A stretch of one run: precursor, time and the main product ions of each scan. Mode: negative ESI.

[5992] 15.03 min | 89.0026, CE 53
productMz = [71.0140, 72.9933, 87.0095]
relInt = [999, 242, 588]

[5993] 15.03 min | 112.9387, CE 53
productMz = [68.9958, 79.9579, 85.0302, 112.9386]
relInt = [999, 358, 279, 486]

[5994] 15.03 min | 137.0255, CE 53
productMz = [76.0342, 82.0055, 93.0355, 137.0251]
relInt = [248, 235, 999, 390]

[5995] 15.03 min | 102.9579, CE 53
productMz = [57.0344, 59.0136, 73.0298]
relInt = [567, 999, 452]

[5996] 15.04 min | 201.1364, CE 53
productMz = [59.9945, 89.0249, 91.9753, 154.1557, 187.9933]
relInt = [149, 999, 236, 194, 187]

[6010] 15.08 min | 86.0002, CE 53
productMz = [57.9530, 73.1660, 86.0003]
relInt = [325, 329, 999]

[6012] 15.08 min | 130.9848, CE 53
productMz = [58.9506, 74.9939, 85.0664, 91.9731, 102.9900]
relInt = [264, 809, 509, 389, 999]

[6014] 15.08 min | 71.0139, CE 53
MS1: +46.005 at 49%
productMz = [71.0141]
relInt = [999]

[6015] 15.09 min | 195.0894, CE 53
productMz = [55.9228, 75.9515, 94.9019, 113.1105]
relInt = [831, 999, 840, 846]

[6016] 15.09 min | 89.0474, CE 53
productMz = [71.0138, 87.0094]
relInt = [999, 748]

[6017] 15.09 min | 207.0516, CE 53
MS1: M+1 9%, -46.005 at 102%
productMz = [57.2346, 83.2350, 85.7586, 91.9736, 92.8327, 146.3939, 146.8565, 154.9746]
relInt = [596, 719, 852, 999, 830, 816, 761, 736]

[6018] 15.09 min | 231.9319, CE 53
productMz = [55.8724, 61.6210, 80.2672, 87.2958, 112.4715, 124.7100, 143.4078, 143.7177, 155.2882, 160.5826, 212.4446, 214.6287, 218.5261, 229.7754]
relInt = [663, 723, 721, 713, 754, 802, 751, 792, 826, 999, 964, 922, 880, 868]

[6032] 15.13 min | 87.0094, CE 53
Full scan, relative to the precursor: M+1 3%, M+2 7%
productMz = [55.8555, 59.4147, 59.7981, 82.1613, 87.0093]
relInt = [160, 209, 173, 197, 999]

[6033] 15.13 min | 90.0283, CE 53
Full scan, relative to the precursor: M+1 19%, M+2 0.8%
productMz = [59.6924, 65.6080, 76.3901, 80.3258, 90.0285]
relInt = [34, 32, 37, 36, 999]

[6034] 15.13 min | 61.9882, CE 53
productMz = [61.9883]
relInt = [999]

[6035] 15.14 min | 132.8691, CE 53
productMz = [53.7656, 64.3658, 65.4862, 85.4443, 132.8692]
relInt = [130, 116, 109, 118, 999]

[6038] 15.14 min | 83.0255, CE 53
productMz = [54.4284, 56.3211, 57.3184, 83.0256]
relInt = [471, 609, 597, 999]

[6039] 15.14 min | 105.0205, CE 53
productMz = [69.5752, 69.8787, 86.3987, 93.1130]
relInt = [903, 988, 999, 986]

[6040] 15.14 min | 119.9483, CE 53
productMz = [57.5280, 59.2211, 61.9882, 68.6035, 78.5266, 95.2958, 95.5560, 100.9235]
relInt = [168, 157, 999, 158, 178, 198, 190, 183]

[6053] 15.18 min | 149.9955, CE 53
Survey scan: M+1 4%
productMz = [61.1867, 72.1621, 83.7784, 84.5842, 95.8898, 149.9962]
relInt = [504, 454, 477, 507, 503, 999]

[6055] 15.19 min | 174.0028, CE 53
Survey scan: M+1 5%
productMz = [59.9681, 61.9883, 89.0248, 147.1129]
relInt = [26, 999, 35, 33]

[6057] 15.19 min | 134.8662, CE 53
productMz = [50.9506, 75.0090, 113.1297, 134.8668]
relInt = [167, 185, 188, 999]

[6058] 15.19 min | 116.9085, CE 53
productMz = [63.3881, 78.8264, 79.6366, 88.5878, 99.9268]
relInt = [272, 250, 243, 331, 999]

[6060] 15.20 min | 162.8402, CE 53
productMz = [50.3285, 59.7389, 60.5957, 80.7518, 95.3323, 95.6881, 97.9381, 100.6049, 104.2619, 121.3567, 132.4072, 162.8396]
relInt = [499, 451, 524, 649, 558, 564, 564, 525, 620, 546, 558, 999]

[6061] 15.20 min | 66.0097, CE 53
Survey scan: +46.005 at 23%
productMz = [52.1350, 54.2818, 55.2048, 58.2782, 60.3492, 66.0097]
relInt = [72, 79, 78, 71, 88, 999]

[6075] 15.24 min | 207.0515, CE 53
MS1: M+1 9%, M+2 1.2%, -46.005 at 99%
productMz = [60.1415, 75.8353, 76.0718, 88.6545, 106.9074, 116.7467, 167.6428, 176.0555, 178.5529]
relInt = [889, 847, 836, 987, 877, 852, 938, 999, 976]

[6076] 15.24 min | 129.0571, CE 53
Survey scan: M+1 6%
productMz = [53.0531, 55.6415, 58.8827, 84.9435]
relInt = [457, 532, 484, 999]

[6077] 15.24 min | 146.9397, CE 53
productMz = [61.9883, 62.9218, 87.9259, 89.0251, 110.8658]
relInt = [999, 33, 50, 66, 33]

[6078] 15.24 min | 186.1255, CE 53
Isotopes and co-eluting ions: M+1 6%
productMz = [74.0101, 74.7137, 136.2125, 141.6073, 186.1255]
relInt = [236, 229, 206, 214, 999]

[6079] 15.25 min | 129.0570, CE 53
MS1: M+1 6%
productMz = [74.9940, 75.9543, 102.9898]
relInt = [422, 219, 999]

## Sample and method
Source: Rattus norvegicus
Mass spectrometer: Thermo Q Exactive Orbitrap
Dose: 15 mg/kg/day
Material: serum
Treatment: fluoxetine
Health: control (group housed)
Time: 3 weeks treatment
Run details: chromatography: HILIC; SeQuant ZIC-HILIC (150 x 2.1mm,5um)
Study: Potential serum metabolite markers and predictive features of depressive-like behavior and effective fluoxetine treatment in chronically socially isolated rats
